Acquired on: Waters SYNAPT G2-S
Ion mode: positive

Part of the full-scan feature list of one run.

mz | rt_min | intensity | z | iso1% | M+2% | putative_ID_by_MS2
441.209 | 6.91 | 2.1e4 | 1 | 21 | - |
432.310 | 6.91 | 1.8e4 | - | - | - |
405.262 | 6.91 | 1.1e4 | - | - | - |
283.242 | 6.91 | 8.8e3 | - | - | - |
275.126 | 6.91 | 6.7e3 | - | - | - |
300.160 | 6.91 | 4.0e3 | 1 | 31 | - |
485.235 | 6.91 | 4.0e3 | - | - | - |
323.183 | 6.91 | 3.5e3 | - | - | - |
265.179 | 6.91 | 3.3e3 | - | - | - |
189.164 | 6.91 | 3.2e3 | - | - | - |
175.148 | 6.91 | 3.1e3 | - | - | - |
328.249 | 6.97 | 7.6e5 | 1 | 16 | - |
553.293 | 6.97 | 2.2e5 | - | - | - |
251.128 | 6.97 | 2.5e4 | - | - | - |
340.248 | 6.97 | 2.2e4 | - | - | - |
233.190 | 6.97 | 9.5e3 | - | - | - |
369.152 | 6.97 | 9.1e3 | - | - | - |
261.110 | 6.97 | 8.2e3 | - | - | - |
377.229 | 6.97 | 3.2e3 | - | - | - |
341.248 | 7.05 | 4.6e4 | - | - | - | C23H33O2+
414.299 | 7.05 | 3.5e4 | 1 | 25 | - |
255.211 | 7.05 | 2.6e4 | - | - | - |
437.214 | 7.05 | 2.4e4 | - | - | - |
489.245 | 7.05 | 1.6e4 | - | - | - |
413.178 | 7.05 | 1.5e4 | - | - | - |
393.151 | 7.05 | 7.9e3 | - | - | - |
273.221 | 7.05 | 7.4e3 | - | - | - |
523.250 | 7.05 | 5.3e3 | - | - | - |
203.180 | 7.05 | 3.9e3 | - | - | - |
479.224 | 7.05 | 3.5e3 | - | - | - |
384.274 | 7.11 | 1.9e4 | - | - | - |
589.296 | 7.11 | 1.4e4 | - | - | - |
325.162 | 7.11 | 1.2e4 | - | - | - |
533.271 | 7.11 | 1.0e4 | - | - | - |
299.237 | 7.11 | 6.8e3 | - | - | - |
395.167 | 7.11 | 3.8e3 | - | - | - |
555.308 | 7.19 | 2.7e5 | 1 | 27 | - |
250.178 | 7.19 | 3.9e3 | - | - | - |
355.263 | 7.25 | 4.6e4 | 1 | 26 | - |
342.264 | 7.25 | 4.2e4 | 1 | 29 | - |
373.273 | 7.25 | 1.8e4 | 1 | 25 | - |
301.075 | 7.25 | 1.3e4 | - | - | - |
337.252 | 7.25 | 1.1e4 | - | - | - |
279.093 | 7.25 | 8.1e3 | - | - | - |
257.226 | 7.25 | 7.4e3 | - | - | - |
491.259 | 7.25 | 4.8e3 | - | - | - |
357.278 | 7.31 | 1.3e4 | - | - | - |
591.312 | 7.31 | 1.3e4 | 1 | 31 | - |
288.290 | 7.39 | 6.8e4 | - | - | - |
416.315 | 7.52 | 3.2e4 | - | - | - |
237.148 | 7.52 | 3.5e3 | - | - | - |
228.269 | 7.58 | 4.5e3 | - | - | - |
449.250 | 7.58 | 3.9e3 | 1 | 25 | - |
493.276 | 7.58 | 3.2e3 | - | - | - |
251.128 | 7.66 | 3.2e3 | - | - | - |
316.321 | 7.85 | 1.3e4 | - | - | - |
423.198 | 7.91 | 2.4e5 | - | - | - |
258.280 | 7.91 | 1.3e4 | - | - | - |
337.235 | 7.99 | 3.8e3 | - | - | - |
337.104 | 8.05 | 7.6e3 | - | - | - |
307.187 | 8.05 | 4.1e3 | 1 | 26 | - |
359.240 | 8.18 | 3.0e4 | 1 | 17 | - |
241.177 | 8.24 | 5.8e3 | - | - | - |
289.154 | 8.45 | 5.0e3 | - | - | - |
139.988 | 8.51 | 4.4e3 | - | - | - |
365.135 | 8.65 | 4.5e4 | 1 | 21 | - |
335.219 | 8.65 | 4.0e3 | - | - | - |
335.125 | 8.71 | 1.3e5 | - | - | - |
351.099 | 8.71 | 4.0e4 | - | - | - |
610.354 | 8.71 | 9.9e3 | - | - | - |
313.235 | 8.71 | 8.9e3 | - | - | - |
625.360 | 8.71 | 4.9e3 | - | - | - |
269.209 | 8.71 | 3.7e3 | - | - | - |
551.319 | 8.79 | 6.3e3 | - | - | - |
537.308 | 8.79 | 4.0e3 | - | - | - |
301.141 | 8.84 | 1.8e4 | - | - | - |
639.377 | 8.84 | 1.6e4 | - | - | - |
669.381 | 8.84 | 5.1e3 | - | - | - |
595.353 | 8.84 | 3.7e3 | - | - | - |
485.289 | 8.92 | 9.0e3 | - | - | - |
529.815 | 8.92 | 3.7e3 | - | - | - |
595.380 | 9.06 | 1.6e4 | - | - | - |
463.301 | 9.06 | 1.2e4 | - | - | - |
639.405 | 9.06 | 7.2e3 | - | - | - |
419.276 | 9.06 | 6.6e3 | - | - | - |
429.317 | 9.06 | 5.0e3 | 1 | 20 | - |
473.343 | 9.06 | 3.7e3 | - | - | - |
313.213 | 9.06 | 3.5e3 | - | - | - |
375.249 | 9.12 | 5.0e3 | - | - | - |
331.224 | 9.12 | 4.7e3 | - | - | - |
282.279 | 9.12 | 3.7e3 | - | - | - |
350.266 | 9.18 | 1.1e4 | 1 | 22 | - |
363.250 | 9.18 | 3.3e3 | - | - | - |
297.240 | 9.26 | 1.8e4 | 1 | 20 | - |
341.266 | 9.26 | 7.9e3 | 1 | 20 | - |
531.385 | 9.26 | 4.7e3 | 1 | 27 | - |
443.333 | 9.32 | 1.0e4 | 1 | 22 | 5 |
487.359 | 9.32 | 8.6e3 | 1 | 30 | - |
561.395 | 9.32 | 8.0e3 | - | - | - |
327.229 | 9.54 | 3.7e3 | - | - | - |
311.255 | 9.59 | 4.5e4 | 1 | 17 | - |
355.281 | 9.59 | 2.4e4 | 1 | 22 | - |
256.264 | 9.59 | 1.5e4 | - | - | - |
337.235 | 9.59 | 1.1e4 | - | - | - |
399.307 | 9.65 | 1.2e4 | 1 | 21 | - |
270.279 | 9.65 | 8.8e3 | - | - | - |
144.102 | 9.65 | 4.2e3 | - | - | - |
325.271 | 9.79 | 2.0e4 | - | - | - |
369.297 | 9.87 | 5.1e3 | 1 | 34 | - |
550.627 | 9.93 | 1.9e4 | - | - | - |
170.097 | 9.93 | 6.9e3 | 1 | 22 | - |
501.374 | 9.93 | 4.5e3 | - | - | - |
457.350 | 9.93 | 3.3e3 | - | - | - |
173.079 | 10.07 | 7.0e3 | - | - | - |
311.126 | 10.12 | 3.6e3 | 1 | 14 | - |
393.297 | 10.67 | 2.5e4 | - | - | - |
413.266 | 10.67 | 5.8e3 | 1 | 25 | - |
429.239 | 10.67 | 3.8e3 | 1 | 24 | - |
457.270 | 11.14 | 4.3e3 | 1 | 26 | 10 |
441.297 | 11.14 | 4.1e3 | 1 | 33 | - |
217.105 | 11.75 | 6.3e3 | - | - | - |
215.126 | 11.75 | 3.5e3 | - | - | - |
610.182 | 12.08 | 1.4e4 | 1 | 58 | 46 |
631.112 | 12.08 | 3.2e3 | - | - | - |
684.201 | 12.21 | 5.2e3 | 1 | 67 | 53 |
229.141 | 12.21 | 5.0e3 | - | - | - |
537.354 | 12.46 | 4.8e3 | - | - | - |
685.433 | 12.60 | 5.4e3 | - | - | - |
701.407 | 12.68 | 5.3e3 | - | - | - |
764.376 | 13.15 | 3.1e3 | 2 | 86 | - |
786.388 | 13.15 | 3.1e3 | 2 | 53 | - |
258.899 | 13.21 | 5.0e3 | - | - | - |
467.205 | 13.21 | 4.4e3 | - | - | - |
128.144 | 13.21 | 3.8e3 | - | - | - |
226.952 | 13.29 | 1.4e4 | - | - | - |
242.925 | 13.29 | 1.2e4 | - | - | - |
378.900 | 13.29 | 7.1e3 | - | - | - |
362.926 | 13.29 | 6.9e3 | - | - | - |
430.913 | 13.29 | 6.9e3 | - | - | - |
158.964 | 13.29 | 5.9e3 | - | - | - |
446.887 | 13.29 | 5.8e3 | - | - | - |
103.956 | 13.29 | 3.5e3 | - | - | - |
106.951 | 13.29 | 3.5e3 | - | - | - |
582.862 | 13.29 | 3.5e3 | - | - | - |
718.836 | 13.29 | 3.5e3 | - | - | - |
122.925 | 13.29 | 3.1e3 | - | - | - |
702.860 | 13.29 | 3.0e3 | - | - | - |
124.087 | 13.35 | 3.2e4 | - | - | - |
118.087 | 13.35 | 1.7e4 | - | - | - |
140.069 | 13.35 | 1.2e4 | - | - | - |
230.141 | 13.35 | 7.3e3 | - | - | - |
125.083 | 13.35 | 4.0e3 | - | - | - |
189.114 | 13.35 | 3.8e3 | - | - | - |
143.960 | 13.41 | 3.8e3 | - | - | - |
131.930 | 13.55 | 5.9e3 | - | - | - |
113.964 | 13.68 | 2.0e4 | - | - | - |
141.959 | 13.68 | 4.2e3 | - | - | - |
137.988 | 13.82 | 1.5e4 | 1 | 9 | - |
117.935 | 13.87 | 3.1e3 | - | - | - |
